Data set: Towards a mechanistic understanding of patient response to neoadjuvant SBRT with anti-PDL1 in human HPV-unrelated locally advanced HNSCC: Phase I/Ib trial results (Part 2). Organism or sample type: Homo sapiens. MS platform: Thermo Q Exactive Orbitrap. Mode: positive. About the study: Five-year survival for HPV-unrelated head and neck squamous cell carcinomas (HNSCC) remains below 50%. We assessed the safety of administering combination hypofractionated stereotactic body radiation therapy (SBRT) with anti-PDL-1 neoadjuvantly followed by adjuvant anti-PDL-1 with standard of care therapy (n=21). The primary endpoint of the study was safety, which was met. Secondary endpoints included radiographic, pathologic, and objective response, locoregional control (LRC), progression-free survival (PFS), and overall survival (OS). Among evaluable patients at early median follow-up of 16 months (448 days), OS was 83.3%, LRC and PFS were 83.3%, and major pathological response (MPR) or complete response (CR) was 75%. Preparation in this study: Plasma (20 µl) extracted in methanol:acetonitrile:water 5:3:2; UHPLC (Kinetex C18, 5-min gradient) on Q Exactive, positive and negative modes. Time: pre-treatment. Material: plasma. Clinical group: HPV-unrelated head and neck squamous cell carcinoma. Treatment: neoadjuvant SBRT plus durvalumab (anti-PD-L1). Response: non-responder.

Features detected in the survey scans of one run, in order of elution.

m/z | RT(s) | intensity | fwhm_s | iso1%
79.990 | 143 | 7.7e3 | 2 | -
735.572 | 143 | 7.0e3 | 2 | -
102.947 | 143 | 7.0e3 | 3 | -
138.906 | 143 | 6.3e3 | 10 | -
118.122 | 143 | 5.8e3 | 4 | -
312.362 | 143 | 5.1e3 | 3 | -
65.019 | 143 | 4.4e3 | 3 | -
216.922 | 143 | 4.1e3 | 3 | -
760.583 | 144 | 1.7e5 | 3 | 43
780.551 | 144 | 1.2e5 | 3 | 45
808.582 | 144 | 7.1e4 | 3 | -
804.550 | 144 | 5.9e4 | 3 | 62
352.357 | 144 | 5.6e4 | 3 | 25
90.977 | 144 | 4.7e4 | 9 | -
502.292 | 144 | 3.0e4 | 2 | 29
132.003 | 144 | 1.8e4 | 10 | -
834.599 | 144 | 1.7e4 | 3 | 57
813.617 | 144 | 1.4e4 | 3 | -
496.338 | 144 | 1.3e4 | 6 | -
822.490 | 144 | 1.1e4 | 6 | -
833.583 | 144 | 1.1e4 | 3 | -
838.507 | 144 | 9.7e3 | 2 | -
131.956 | 144 | 9.1e3 | 5 | -
524.274 | 144 | 7.9e3 | 3 | -
173.078 | 144 | 7.2e3 | 4 | -
258.279 | 144 | 6.7e3 | 9 | -
835.662 | 144 | 6.1e3 | 2 | -
767.574 | 144 | 6.1e3 | 3 | -
820.524 | 144 | 6.0e3 | 3 | -
221.870 | 144 | 5.8e3 | 3 | -
730.590 | 144 | 5.3e3 | 3 | -
764.521 | 144 | 5.0e3 | 5 | -
522.353 | 144 | 3.7e3 | 2 | -
86.096 | 144 | 1.2e4 | 10 | -
145.032 | 144 | 8.5e3 | 6 | -
139.915 | 144 | 7.2e3 | 4 | -
807.631 | 144 | 6.3e3 | 5 | -
107.967 | 144 | 4.6e3 | 7 | -
104.107 | 145 | 1.5e4 | 6 | -
96.922 | 145 | 8.4e3 | 2 | -
763.593 | 145 | 5.8e3 | 5 | -
753.589 | 145 | 2.9e3 | 3 | -
327.250 | 145 | 7.5e3 | 3 | -
766.533 | 145 | 3.9e3 | 3 | -
322.295 | 146 | 5.5e3 | 3 | -
103.050 | 147 | 2.4e3 | 4 | -
262.179 | 147 | 2.1e3 | 4 | -
81.045 | 148 | 5.9e4 | 2 | -
839.511 | 148 | 4.4e3 | 9 | -
822.498 | 148 | 3.8e3 | 7 | -
160.001 | 148 | 3.3e3 | 4 | -
254.247 | 148 | 2.8e3 | 4 | -
735.571 | 148 | 3.6e3 | 2 | -
768.551 | 148 | 2.7e3 | 3 | -
774.596 | 148 | 2.2e3 | 8 | -
90.072 | 149 | 2.3e3 | 2 | -
98.984 | 149 | 1.7e3 | 12 | -
542.323 | 149 | 5.8e3 | 3 | -
338.341 | 150 | 2.6e5 | 4 | 26
81.045 | 150 | 1.1e5 | 2 | -
113.071 | 150 | 6.6e4 | 2 | -
524.370 | 150 | 3.8e4 | 11 | 29
95.060 | 150 | 3.0e4 | 2 | -
97.076 | 150 | 2.7e4 | 2 | -
478.292 | 150 | 2.6e4 | 3 | 20
546.352 | 150 | 9.7e3 | 8 | 32
120.055 | 150 | 6.6e3 | 2 | -
746.603 | 150 | 4.6e3 | 9 | -
753.588 | 150 | 4.2e3 | 14 | -
500.274 | 151 | 7.4e3 | 3 | -
158.964 | 151 | 6.8e3 | 8 | -
835.664 | 151 | 5.6e3 | 20 | -
112.519 | 151 | 5.5e3 | 3 | -
793.556 | 151 | 5.1e3 | 18 | -
132.055 | 151 | 5.1e3 | 7 | -
145.021 | 151 | 5.1e3 | 7 | -
522.354 | 151 | 5.1e3 | 5 | -
65.019 | 151 | 4.3e3 | 6 | -
663.452 | 151 | 4.2e3 | 6 | -
767.574 | 151 | 3.8e3 | 11 | -
792.550 | 151 | 3.4e3 | 7 | -
718.536 | 151 | 3.2e3 | 8 | -
106.039 | 151 | 2.6e3 | 8 | -
176.143 | 151 | 3.0e3 | 3 | -
782.060 | 152 | 6.9e3 | 6 | -
144.941 | 152 | 3.7e3 | 4 | -
844.489 | 153 | 2.6e3 | 4 | -
761.640 | 153 | 1.9e3 | 6 | -
113.017 | 154 | 5.0e3 | 6 | -
750.542 | 154 | 2.2e3 | 4 | -
109.076 | 154 | 1.7e3 | 3 | -
84.044 | 155 | 5.0e3 | 2 | -
808.074 | 155 | 3.2e3 | 9 | -
158.986 | 155 | 2.8e3 | 27 | -
112.020 | 155 | 2.0e3 | 8 | -
112.020 | 155 | 1.6e3 | 5 | -
862.508 | 155 | 3.4e3 | 11 | -
143.981 | 155 | 3.2e3 | 14 | -
407.748 | 155 | 2.6e3 | 9 | -
822.490 | 155 | 1.8e3 | 4 | -
690.562 | 156 | 2.4e3 | 23 | -
547.355 | 156 | 2.1e3 | 4 | -
772.617 | 156 | 2.1e3 | 3 | -
131.533 | 156 | 4.3e4 | 48 | -
132.531 | 156 | 1.5e4 | 40 | -
280.263 | 156 | 1.2e4 | 2 | -
812.670 | 156 | 1.2e4 | 29 | -
132.035 | 156 | 5.1e3 | 7 | -
798.537 | 156 | 3.9e3 | 12 | -
133.530 | 156 | 3.4e3 | 23 | -
468.308 | 156 | 3.3e3 | 4 | -
751.572 | 156 | 2.1e3 | 9 | -
130.050 | 156 | 1.9e3 | 6 | -
366.373 | 156 | 1.8e3 | 5 | -
336.325 | 157 | 1.6e4 | 2 | -
835.603 | 157 | 9.2e3 | 22 | -
795.572 | 157 | 8.7e3 | 4 | -
139.915 | 157 | 5.1e3 | 9 | -
792.587 | 157 | 3.5e3 | 24 | -
256.299 | 157 | 3.2e3 | 10 | -
785.083 | 157 | 3.1e3 | 8 | -
155.154 | 157 | 2.9e3 | 9 | -
836.668 | 157 | 2.9e3 | 7 | -
224.988 | 157 | 2.5e3 | 5 | -
132.102 | 157 | 2.3e3 | 7 | -
250.177 | 157 | 2.3e3 | 10 | -
182.022 | 157 | 2.8e3 | 24 | -
518.322 | 158 | 7.3e3 | 11 | -
807.067 | 158 | 3.0e3 | 10 | -
98.919 | 158 | 2.2e3 | 15 | -
779.605 | 158 | 1.6e3 | 4 | -
520.339 | 158 | 1.4e3 | 3 | -
556.441 | 158 | 5.8e3 | 5 | -
104.070 | 158 | 1.5e3 | 5 | -
512.415 | 159 | 6.4e3 | 5 | -
794.060 | 159 | 3.9e3 | 20 | -
140.903 | 159 | 3.4e3 | 5 | -
179.933 | 159 | 2.5e3 | 7 | -
108.081 | 159 | 2.4e3 | 9 | -
116.071 | 159 | 1.8e3 | 13 | -
70.048 | 159 | 1.2e3 | 6 | -
80.948 | 159 | 8.0e4 | 18 | -
352.320 | 159 | 9.4e3 | 3 | 37
468.389 | 159 | 9.0e3 | 4 | -
689.558 | 159 | 5.4e3 | 29 | -
103.050 | 159 | 4.1e3 | 30 | -
374.303 | 159 | 3.7e3 | 3 | -
797.083 | 159 | 3.4e3 | 4 | -
187.071 | 159 | 2.6e3 | 16 | -
818.565 | 159 | 2.5e3 | 7 | -
123.941 | 159 | 2.3e3 | 2 | -
236.998 | 159 | 2.3e3 | 16 | -
216.923 | 159 | 2.0e3 | 8 | -
140.904 | 159 | 1.8e3 | 6 | -
111.020 | 160 | 5.9e4 | 47 | -
184.985 | 160 | 2.7e4 | 43 | -
832.582 | 160 | 1.8e4 | 20 | -
215.983 | 160 | 1.4e4 | 37 | 12
85.084 | 160 | 1.2e4 | 12 | -
794.605 | 160 | 1.1e4 | 32 | -
86.096 | 160 | 1.1e4 | 10 | -
380.337 | 160 | 1.1e4 | 3 | -
429.318 | 160 | 9.4e3 | 2 | -
186.981 | 160 | 9.2e3 | 61 | -
424.362 | 160 | 8.8e3 | 2 | -
385.292 | 160 | 7.8e3 | 3 | -
79.990 | 160 | 6.6e3 | 5 | -
90.507 | 160 | 5.8e3 | 4 | -
132.035 | 160 | 5.3e3 | 3 | -
94.065 | 160 | 5.3e3 | 3 | -
814.627 | 160 | 5.1e3 | 26 | -
784.076 | 160 | 5.0e3 | 16 | -
122.924 | 160 | 4.4e3 | 8 | -
802.534 | 160 | 4.3e3 | 3 | -
324.326 | 160 | 4.2e3 | 2 | -
228.232 | 160 | 3.9e3 | 2 | -
781.053 | 160 | 3.7e3 | 7 | -
808.075 | 160 | 3.5e3 | 3 | -
770.061 | 160 | 3.5e3 | 15 | -
106.950 | 160 | 2.9e3 | 8 | -
172.152 | 160 | 2.6e3 | 5 | -
816.587 | 160 | 2.6e3 | 19 | -
788.669 | 160 | 2.3e3 | 39 | -
333.334 | 160 | 2.3e3 | 6 | -
89.115 | 160 | 2.0e3 | 8 | -
165.113 | 160 | 1.9e3 | 14 | -
72.081 | 160 | 1.8e3 | 5 | -
147.076 | 160 | 1.8e3 | 4 | -
293.097 | 160 | 1.8e3 | 4 | -
98.096 | 160 | 1.6e3 | 5 | -
98.079 | 160 | 1.3e3 | 6 | -
341.266 | 160 | 5.1e3 | 3 | -
112.896 | 161 | 2.6e3 | 13 | -
116.143 | 161 | 2.0e3 | 8 | -
90.091 | 161 | 1.5e3 | 4 | -
783.068 | 161 | 4.1e3 | 21 | -
282.168 | 161 | 2.0e3 | 9 | -
182.018 | 161 | 1.6e3 | 9 | -
297.240 | 161 | 1.6e3 | 3 | -
227.154 | 161 | 1.3e3 | 3 | -
544.339 | 162 | 2.6e4 | 4 | 30
566.321 | 162 | 4.2e3 | 5 | -
798.597 | 162 | 3.9e3 | 6 | -
797.587 | 162 | 3.9e3 | 44 | -
834.652 | 162 | 2.8e3 | 11 | -
750.542 | 162 | 2.4e3 | 15 | -
751.572 | 162 | 2.3e3 | 4 | -
568.339 | 162 | 1.5e4 | 3 | 40
226.012 | 162 | 1.3e4 | 60 | -
228.007 | 162 | 5.3e3 | 11 | -
753.559 | 162 | 4.3e3 | 6 | 65
763.594 | 162 | 4.3e3 | 13 | -
809.649 | 162 | 4.0e3 | 14 | -
746.568 | 162 | 3.6e3 | 20 | 51
178.991 | 162 | 3.6e3 | 31 | -
772.618 | 162 | 2.4e3 | 15 | -
793.052 | 162 | 2.3e3 | 8 | -
867.543 | 162 | 2.2e3 | 5 | -
112.021 | 162 | 2.1e3 | 6 | -
254.247 | 162 | 1.7e3 | 3 | -
172.956 | 162 | 1.5e3 | 3 | -
778.572 | 162 | 1.4e3 | 4 | -
796.524 | 163 | 8.1e3 | 10 | -
590.321 | 163 | 4.2e3 | 5 | -
745.592 | 163 | 4.0e3 | 11 | -
820.525 | 163 | 3.1e3 | 12 | -
742.062 | 163 | 2.8e3 | 10 | -
822.537 | 163 | 2.6e3 | 11 | -
797.083 | 163 | 2.4e3 | 15 | -
248.170 | 163 | 1.8e3 | 9 | -
818.566 | 163 | 1.8e3 | 7 | -
81.045 | 163 | 5.0e4 | 2 | -
141.983 | 163 | 1.6e4 | 75 | -
179.093 | 163 | 1.3e4 | 3 | -
98.071 | 163 | 7.6e3 | 4 | -
773.588 | 163 | 4.0e3 | 10 | -
129.066 | 163 | 2.6e3 | 15 | -
833.649 | 164 | 4.9e3 | 36 | -
368.425 | 164 | 1.9e3 | 5 | -
172.975 | 164 | 3.1e3 | 11 | -
207.017 | 165 | 8.8e3 | 34 | -
346.009 | 165 | 3.8e3 | 11 | -
741.528 | 165 | 2.3e3 | 13 | -
121.023 | 165 | 2.1e3 | 12 | -
130.533 | 165 | 2.0e3 | 5 | -
771.607 | 165 | 1.8e3 | 19 | -
759.572 | 165 | 2.0e5 | 30 | -
103.955 | 165 | 9.9e4 | 4 | -
810.600 | 165 | 8.2e4 | 30 | 51
705.582 | 165 | 1.6e4 | 24 | -
789.618 | 165 | 1.3e4 | 39 | -
184.073 | 165 | 1.0e4 | 24 | -
732.606 | 165 | 8.9e3 | 30 | -
174.957 | 165 | 8.1e3 | 48 | -
526.431 | 165 | 6.1e3 | 4 | -
795.608 | 165 | 5.7e3 | 22 | -
676.546 | 165 | 5.4e3 | 11 | 34
795.067 | 165 | 5.3e3 | 18 | -
570.457 | 165 | 4.0e3 | 5 | -
340.394 | 165 | 3.6e3 | 14 | -
697.525 | 165 | 3.2e3 | 21 | -
476.274 | 165 | 3.1e3 | 6 | -
614.483 | 165 | 2.8e3 | 3 | -
157.988 | 165 | 2.2e3 | 36 | -
216.986 | 165 | 2.2e3 | 8 | -
293.097 | 165 | 2.2e3 | 8 | -
754.591 | 165 | 1.9e3 | 6 | -
142.967 | 165 | 1.8e3 | 8 | -
736.575 | 165 | 1.7e3 | 3 | -
352.321 | 165 | 1.6e3 | 4 | -
311.305 | 166 | 1.8e4 | 2 | -
454.292 | 166 | 1.5e4 | 7 | 30
482.405 | 166 | 6.0e3 | 4 | -
487.360 | 166 | 3.2e3 | 3 | -
127.087 | 166 | 1.6e3 | 5 | -
779.605 | 166 | 1.5e3 | 6 | -
81.045 | 167 | 4.7e4 | 2 | -
112.018 | 167 | 2.6e4 | 39 | -
98.071 | 167 | 1.0e4 | 5 | -
132.034 | 167 | 3.7e3 | 6 | -
152.047 | 167 | 3.4e3 | 8 | -
399.308 | 167 | 2.9e3 | 6 | -
131.082 | 167 | 2.1e3 | 4 | -
133.063 | 167 | 1.7e3 | 11 | -
89.115 | 167 | 9.3e2 | 4 | -
224.988 | 167 | 2.6e3 | 11 | -
103.075 | 167 | 1.7e3 | 16 | -
408.249 | 167 | 1.3e3 | 4 | -
210.127 | 168 | 6.1e3 | 47 | -
807.068 | 168 | 2.1e3 | 25 | -
326.378 | 168 | 1.9e3 | 13 | -
377.326 | 168 | 1.7e3 | 4 | -
103.955 | 168 | 9.0e4 | 11 | -
468.308 | 168 | 1.5e4 | 6 | 30
814.687 | 168 | 1.4e4 | 10 | -
729.590 | 168 | 1.1e4 | 26 | -
796.617 | 168 | 7.9e3 | 10 | -
438.378 | 168 | 6.9e3 | 6 | 25
394.352 | 168 | 6.1e3 | 4 | -
443.334 | 168 | 5.6e3 | 4 | -
216.981 | 168 | 5.2e3 | 23 | -
482.360 | 168 | 5.1e3 | 12 | -
790.621 | 168 | 4.7e3 | 10 | -
700.571 | 168 | 4.6e3 | 6 | -
771.069 | 168 | 4.5e3 | 4 | -
706.587 | 168 | 4.5e3 | 8 | -
799.668 | 168 | 4.4e3 | 16 | -
838.629 | 168 | 4.1e3 | 8 | -
781.616 | 168 | 3.0e3 | 30 | -
502.291 | 168 | 3.0e3 | 6 | -
818.603 | 168 | 2.7e3 | 14 | -
754.060 | 168 | 2.6e3 | 9 | -
184.069 | 168 | 2.4e3 | 25 | -
707.541 | 168 | 1.8e3 | 7 | -
778.573 | 168 | 1.8e3 | 3 | -
221.994 | 168 | 1.7e3 | 10 | -
167.999 | 168 | 1.5e3 | 5 | -
213.983 | 168 | 1.3e3 | 5 | -
675.543 | 169 | 1.2e4 | 18 | -
744.589 | 169 | 5.6e3 | 29 | -
90.507 | 169 | 4.6e3 | 8 | -
350.326 | 169 | 4.2e3 | 4 | -
355.281 | 169 | 4.0e3 | 6 | -
140.011 | 169 | 3.8e3 | 15 | -
218.978 | 169 | 1.8e3 | 8 | -
400.764 | 169 | 1.6e3 | 12 | -
148.935 | 169 | 1.4e3 | 5 | -
185.007 | 169 | 1.3e3 | 4 | -
796.582 | 170 | 6.4e3 | 26 | -
132.035 | 170 | 5.2e3 | 7 | -
354.336 | 170 | 4.8e3 | 3 | -
717.590 | 170 | 2.8e3 | 21 | -
149.082 | 170 | 2.5e3 | 7 | -
531.407 | 170 | 2.4e3 | 4 | -
820.525 | 170 | 1.9e3 | 9 | -
138.102 | 170 | 1.9e3 | 3 | -
250.177 | 170 | 1.7e3 | 2 | -
114.016 | 170 | 1.6e3 | 5 | -
185.988 | 170 | 1.4e3 | 4 | -
786.600 | 170 | 1.9e5 | 35 | 50
269.226 | 170 | 1.8e5 | 2 | 22
703.574 | 170 | 1.4e5 | 32 | 41
732.553 | 170 | 6.4e4 | 26 | 49
105.953 | 170 | 3.8e4 | 5 | -
813.683 | 170 | 2.8e4 | 19 | -
223.988 | 170 | 2.4e4 | 39 | -
759.636 | 170 | 1.2e4 | 29 | 51
726.560 | 170 | 1.0e4 | 28 | -
772.584 | 170 | 8.7e3 | 26 | -
480.308 | 170 | 8.2e3 | 6 | 34
185.983 | 170 | 7.0e3 | 52 | -
752.557 | 170 | 6.5e3 | 17 | -
774.598 | 170 | 4.0e3 | 6 | -
856.582 | 170 | 3.6e3 | 2 | -
815.632 | 170 | 2.6e3 | 7 | -
120.102 | 170 | 2.5e3 | 7 | -
745.622 | 170 | 1.8e3 | 6 | -
544.339 | 171 | 1.4e5 | 4 | 31
566.321 | 171 | 3.4e4 | 4 | 30
811.667 | 171 | 2.5e4 | 26 | -
785.651 | 171 | 2.3e4 | 28 | -
754.535 | 171 | 1.4e4 | 29 | -
756.552 | 171 | 9.9e3 | 29 | -
787.664 | 171 | 6.1e3 | 37 | -
757.621 | 171 | 6.0e3 | 28 | -
730.593 | 171 | 5.4e3 | 20 | -
778.536 | 171 | 3.9e3 | 16 | 54
125.000 | 171 | 3.0e3 | 11 | -
490.290 | 171 | 2.9e3 | 8 | -
741.529 | 171 | 2.8e3 | 8 | -
700.527 | 171 | 2.8e3 | 8 | -
771.572 | 171 | 2.7e3 | 17 | -
751.573 | 171 | 2.1e3 | 6 | -
98.961 | 171 | 2.0e3 | 6 | -
226.035 | 171 | 1.9e3 | 3 | -
582.295 | 171 | 1.7e3 | 2 | -
188.978 | 171 | 1.6e3 | 5 | -
81.045 | 171 | 5.4e4 | 2 | -
100.039 | 171 | 5.5e3 | 3 | -
71.060 | 171 | 5.1e3 | 3 | -
198.017 | 171 | 2.1e3 | 4 | -
768.076 | 171 | 1.6e3 | 7 | -
256.263 | 172 | 5.5e4 | 2 | 18
792.552 | 172 | 3.5e3 | 26 | -
753.052 | 172 | 1.7e3 | 4 | -
520.339 | 172 | 5.5e4 | 5 | 28
179.093 | 172 | 1.2e4 | 4 | -
542.321 | 172 | 1.0e4 | 5 | 25
120.025 | 172 | 4.7e3 | 6 | -
209.013 | 172 | 4.2e3 | 32 | -
512.334 | 172 | 4.0e3 | 5 | 33
176.953 | 172 | 3.5e3 | 7 | -
743.573 | 172 | 2.0e3 | 14 | -
171.943 | 172 | 1.6e3 | 5 | -
666.604 | 172 | 1.5e3 | 5 | -
736.574 | 172 | 1.3e3 | 5 | -
148.987 | 172 | 1.2e3 | 6 | -
105.953 | 173 | 3.3e4 | 3 | -
86.096 | 173 | 9.9e3 | 5 | -
217.979 | 173 | 7.7e3 | 43 | -
